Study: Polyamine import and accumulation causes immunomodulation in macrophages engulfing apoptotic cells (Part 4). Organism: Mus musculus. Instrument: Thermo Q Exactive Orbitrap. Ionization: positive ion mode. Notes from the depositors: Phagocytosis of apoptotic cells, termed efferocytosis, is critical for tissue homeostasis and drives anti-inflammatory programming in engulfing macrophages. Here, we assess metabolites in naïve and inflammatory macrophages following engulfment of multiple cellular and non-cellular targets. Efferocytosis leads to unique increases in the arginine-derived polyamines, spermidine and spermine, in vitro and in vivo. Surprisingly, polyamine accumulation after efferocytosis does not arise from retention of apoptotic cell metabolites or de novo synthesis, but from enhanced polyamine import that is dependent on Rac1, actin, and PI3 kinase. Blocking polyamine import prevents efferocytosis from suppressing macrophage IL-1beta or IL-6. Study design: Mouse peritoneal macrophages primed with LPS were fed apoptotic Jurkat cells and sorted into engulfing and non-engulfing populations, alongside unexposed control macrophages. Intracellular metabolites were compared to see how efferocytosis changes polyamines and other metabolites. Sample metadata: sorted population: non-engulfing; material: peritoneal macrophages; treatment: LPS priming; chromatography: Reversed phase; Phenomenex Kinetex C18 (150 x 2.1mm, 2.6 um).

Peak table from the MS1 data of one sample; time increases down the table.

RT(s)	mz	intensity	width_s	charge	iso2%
37	869.822	8.2e5	1	-	-
37	900.807	8.2e5	1	1	-
37	140.068	6.5e5	2	-	-
37	673.846	6.1e5	1	-	-
37	775.827	5.9e5	1	-	-
37	563.879	5.7e5	1	-	-
37	741.833	5.6e5	1	-	-
37	707.839	5.1e5	1	-	-
37	968.794	5.0e5	1	-	-
37	108.537	4.3e5	1	-	-
37	268.961	4.1e5	1	-	-
37	712.818	4.0e5	2	-	-
37	768.342	3.7e5	1	-	-
37	639.853	3.6e5	1	-	-
37	113.036	3.5e5	2	-	-
37	780.805	3.4e5	1	-	-
37	140.032	2.8e5	3	-	-
37	945.796	2.7e5	1	-	-
37	292.914	2.6e5	1	-	-
37	129.052	2.3e5	2	-	-
37	168.063	2.2e5	1	-	-
37	916.779	2.0e5	1	-	-
37	97.029	1.7e5	2	-	-
37	703.363	1.3e6	1	-	-
37	786.823	1.2e6	1	-	-
37	532.893	9.3e5	1	-	-
37	180.063	9.3e5	3	-	-
37	854.810	9.0e5	1	-	-
37	115.037	6.4e5	3	-	-
37	65.020	5.3e5	3	-	-
37	167.042	4.0e5	3	-	-
37	193.131	3.5e5	3	-	-
37	154.047	2.7e5	3	-	-
37	201.088	2.7e5	3	-	-
37	173.078	2.2e5	1	-	-
37	167.068	2.1e5	2	-	-
37	82.027	1.2e6	3	-	-
37	731.842	9.7e5	1	-	-
37	799.828	9.1e5	1	-	-
37	160.968	5.9e5	2	-	-
